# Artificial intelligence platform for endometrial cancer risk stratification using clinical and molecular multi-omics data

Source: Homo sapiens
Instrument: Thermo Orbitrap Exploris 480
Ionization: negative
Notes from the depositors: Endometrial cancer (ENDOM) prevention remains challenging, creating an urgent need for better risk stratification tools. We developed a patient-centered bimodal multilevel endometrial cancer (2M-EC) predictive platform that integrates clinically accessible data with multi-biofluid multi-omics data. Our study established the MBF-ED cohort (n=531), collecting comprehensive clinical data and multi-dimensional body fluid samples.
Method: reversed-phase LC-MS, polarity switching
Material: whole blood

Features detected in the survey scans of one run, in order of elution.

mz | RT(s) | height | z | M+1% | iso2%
174.992 | 34 | 1.9e6 | - | - | -
456.995 | 34 | 1.5e6 | - | - | -
220.996 | 34 | 1.5e6 | - | - | -
208.931 | 34 | 1.4e6 | - | - | -
390.964 | 34 | 1.1e6 | - | - | -
599.006 | 34 | 9.8e5 | - | - | -
476.987 | 34 | 8.2e5 | - | - | -
202.987 | 34 | 7.6e5 | - | - | -
538.996 | 34 | 6.9e5 | - | - | -
441.018 | 34 | 2.8e6 | 1 | 25 | 17
332.977 | 34 | 2.5e6 | 1 | 19 | -
394.981 | 34 | 1.7e6 | - | - | -
583.029 | 34 | 1.5e6 | - | - | -
331.969 | 34 | 9.4e5 | - | - | -
541.018 | 34 | 7.4e5 | - | - | -
317.004 | 34 | 5.9e5 | - | - | -
443.038 | 35 | 5.2e6 | - | - | -
486.050 | 35 | 5.1e6 | - | - | -
336.993 | 35 | 4.4e6 | 1 | 29 | 31
318.994 | 35 | 3.1e6 | 1 | 29 | -
445.035 | 35 | 3.0e6 | - | - | -
444.040 | 35 | 2.9e6 | - | - | -
176.981 | 35 | 2.7e6 | - | - | -
329.021 | 35 | 2.6e6 | - | - | -
276.982 | 35 | 2.3e6 | - | - | -
401.027 | 35 | 2.1e6 | - | - | -
460.993 | 35 | 1.8e6 | - | - | -
287.011 | 35 | 1.5e6 | - | - | -
418.997 | 35 | 1.3e6 | - | - | -
194.982 | 35 | 1.3e6 | - | - | -
347.032 | 35 | 1.2e6 | - | - | -
178.978 | 35 | 1.1e6 | - | - | -
665.032 | 35 | 7.9e5 | - | - | -
304.002 | 35 | 6.6e5 | - | - | -
400.984 | 35 | 5.7e5 | - | - | -
161.011 | 35 | 5.7e5 | - | - | -
607.046 | 36 | 3.5e6 | - | - | -
525.042 | 36 | 2.9e6 | - | - | -
187.010 | 36 | 1.8e6 | 1 | 12 | 24
159.015 | 36 | 1.6e6 | - | - | -
691.046 | 36 | 1.6e6 | - | - | -
482.987 | 36 | 1.2e6 | - | - | -
773.049 | 36 | 1.2e6 | - | - | -
813.061 | 36 | 8.0e5 | - | - | -
747.033 | 36 | 7.2e5 | - | - | -
623.020 | 36 | 7.0e5 | - | - | -
564.990 | 36 | 6.7e5 | - | - | -
671.049 | 36 | 6.3e6 | 1 | 42 | -
465.033 | 36 | 5.6e6 | - | - | -
523.018 | 36 | 3.0e6 | 1 | 41 | -
467.031 | 36 | 2.6e6 | - | - | -
605.021 | 36 | 2.5e6 | 1 | 47 | -
400.999 | 36 | 2.0e6 | 1 | 25 | -
483.004 | 36 | 1.0e6 | - | - | -
422.992 | 36 | 7.5e5 | - | - | -
269.013 | 36 | 7.1e5 | - | - | -
351.016 | 36 | 6.6e5 | - | - | -
504.982 | 36 | 6.2e5 | - | - | -
753.052 | 37 | 4.5e6 | - | - | -
687.023 | 37 | 2.8e6 | 1 | 37 | -
156.991 | 37 | 1.6e6 | - | - | -
433.019 | 37 | 1.2e6 | - | - | -
407.020 | 37 | 9.6e5 | - | - | -
403.000 | 38 | 6.2e6 | - | - | -
127.001 | 38 | 7.0e5 | - | - | -
547.037 | 38 | 4.0e6 | - | - | -
131.083 | 38 | 4.0e6 | - | - | -
300.005 | 39 | 4.2e6 | - | - | -
132.030 | 40 | 6.2e6 | - | - | -
703.045 | 40 | 5.6e6 | - | - | -
285.049 | 40 | 5.5e6 | - | - | -
75.009 | 40 | 3.2e6 | - | - | -
307.032 | 40 | 2.8e6 | - | - | -
135.030 | 40 | 4.9e6 | - | - | -
388.977 | 40 | 4.3e6 | - | - | -
448.989 | 40 | 4.3e6 | - | - | -
128.035 | 40 | 3.8e6 | - | - | -
375.001 | 40 | 2.4e6 | - | - | -
154.062 | 41 | 6.4e6 | - | - | -
490.918 | 41 | 5.8e6 | - | - | -
546.879 | 41 | 5.1e6 | - | - | -
548.876 | 41 | 5.0e6 | - | - | -
606.835 | 41 | 4.8e6 | - | - | -
424.944 | 41 | 4.7e6 | - | - | -
468.926 | 41 | 4.7e6 | - | - | -
482.903 | 41 | 3.8e6 | - | - | -
410.966 | 41 | 3.7e6 | - | - | -
564.850 | 41 | 3.3e6 | - | - | -
504.894 | 41 | 3.0e6 | - | - | -
524.888 | 41 | 2.8e6 | - | - | -
506.891 | 41 | 2.4e6 | - | - | -
506.948 | 41 | 2.1e6 | - | - | -
426.942 | 41 | 2.1e6 | - | - | -
236.866 | 41 | 2.0e6 | - | - | -
550.873 | 41 | 1.9e6 | - | - | -
448.933 | 41 | 1.4e6 | - | - | -
212.839 | 42 | 6.2e6 | - | - | -
300.749 | 42 | 3.7e6 | - | - | -
288.769 | 42 | 3.6e6 | - | - | -
226.816 | 42 | 3.5e6 | - | - | -
234.869 | 42 | 3.0e6 | - | - | -
201.026 | 42 | 2.9e6 | - | - | -
302.746 | 42 | 2.6e6 | - | - | -
224.819 | 42 | 2.5e6 | - | - | -
350.804 | 42 | 2.2e6 | - | - | -
484.693 | 42 | 2.2e6 | - | - | -
154.881 | 42 | 2.2e6 | - | - | -
228.813 | 42 | 2.0e6 | - | - | -
482.695 | 42 | 1.9e6 | - | - | -
366.778 | 42 | 1.9e6 | - | - | -
298.752 | 42 | 1.9e6 | - | - | -
112.896 | 42 | 1.7e6 | - | - | -
500.667 | 42 | 1.6e6 | - | - | -
616.584 | 42 | 1.5e6 | - | - | -
348.807 | 42 | 1.5e6 | - | - | -
564.907 | 42 | 1.5e6 | - | - | -
161.994 | 42 | 1.4e6 | - | - | -
368.774 | 42 | 1.3e6 | - | - | -
542.651 | 42 | 1.2e6 | - | - | -
364.781 | 42 | 1.2e6 | - | - | -
176.981 | 42 | 9.9e5 | - | - | -
608.888 | 42 | 9.3e5 | - | - | -
183.963 | 42 | 9.3e5 | - | - | -
426.734 | 42 | 8.3e5 | - | - | -
234.887 | 42 | 5.7e6 | - | - | -
232.890 | 42 | 5.7e6 | - | - | -
306.822 | 42 | 5.2e6 | - | - | -
310.816 | 42 | 4.0e6 | - | - | -
203.020 | 42 | 4.0e6 | - | - | -
332.864 | 42 | 3.6e6 | - | - | -
330.867 | 42 | 3.1e6 | - | - | -
318.887 | 42 | 3.0e6 | - | - | -
118.051 | 42 | 2.8e6 | - | - | -
374.848 | 42 | 2.7e6 | - | - | -
390.822 | 42 | 2.3e6 | - | - | -
170.044 | 42 | 2.1e6 | - | - | -
372.851 | 42 | 2.0e6 | - | - | -
176.010 | 42 | 1.9e6 | - | - | -
236.884 | 42 | 1.9e6 | - | - | -
506.740 | 42 | 1.9e6 | - | - | -
388.825 | 42 | 1.7e6 | - | - | -
145.999 | 42 | 1.7e6 | - | - | -
508.737 | 42 | 1.6e6 | - | - | -
522.714 | 42 | 1.6e6 | - | - | -
324.793 | 42 | 1.6e6 | - | - | -
296.839 | 42 | 1.6e6 | - | - | -
227.065 | 42 | 1.6e6 | - | - | -
640.628 | 42 | 1.5e6 | - | - | -
566.696 | 42 | 1.4e6 | - | - | -
624.654 | 42 | 1.4e6 | - | - | -
250.861 | 42 | 1.3e6 | - | - | -
492.971 | 42 | 1.3e6 | - | - | -
448.781 | 42 | 1.3e6 | - | - | -
376.846 | 42 | 1.3e6 | - | - | -
588.743 | 42 | 1.2e6 | - | - | -
472.826 | 42 | 1.2e6 | - | - | -
334.861 | 42 | 1.2e6 | - | - | -
550.930 | 42 | 1.2e6 | - | - | -
205.018 | 42 | 1.2e6 | - | - | -
638.630 | 42 | 1.2e6 | - | - | -
564.699 | 42 | 1.1e6 | - | - | -
524.711 | 42 | 1.1e6 | - | - | -
490.765 | 42 | 1.1e6 | - | - | -
326.790 | 42 | 1.1e6 | - | - | -
664.673 | 42 | 1.1e6 | - | - | -
546.758 | 42 | 1.1e6 | - | - | -
528.787 | 42 | 1.0e6 | - | - | -
470.828 | 42 | 9.6e5 | - | - | -
622.657 | 42 | 9.4e5 | - | - | -
176.928 | 42 | 9.4e5 | - | - | -
446.784 | 42 | 8.9e5 | - | - | -
406.796 | 42 | 8.5e5 | - | - | -
590.741 | 42 | 8.4e5 | - | - | -
646.910 | 42 | 7.8e5 | - | - | -
508.946 | 42 | 7.7e5 | - | - | -
132.946 | 42 | 7.7e5 | - | - | -
432.807 | 42 | 7.1e5 | - | - | -
666.844 | 42 | 5.7e5 | - | - | -
338.937 | 43 | 5.3e6 | - | - | -
256.934 | 43 | 4.4e6 | - | - | -
417.037 | 43 | 4.2e6 | - | - | -
113.024 | 43 | 4.1e6 | - | - | -
305.023 | 43 | 3.9e6 | - | - | -
200.054 | 43 | 3.8e6 | - | - | -
387.026 | 43 | 3.5e6 | - | - | -
340.934 | 43 | 3.3e6 | - | - | -
258.931 | 43 | 2.8e6 | - | - | -
280.979 | 43 | 2.8e6 | - | - | -
362.982 | 43 | 2.4e6 | - | - | -
398.893 | 43 | 2.3e6 | - | - | -
396.896 | 43 | 2.2e6 | - | - | -
420.941 | 43 | 1.9e6 | - | - | -
515.018 | 43 | 1.9e6 | - | - | -
530.785 | 43 | 1.8e6 | - | - | -
223.020 | 43 | 1.7e6 | - | - | -
85.029 | 43 | 1.6e6 | - | - | -
258.913 | 43 | 1.6e6 | - | - | -
354.911 | 43 | 1.6e6 | - | - | -
248.864 | 43 | 1.6e6 | - | - | -
414.867 | 43 | 1.5e6 | - | - | -
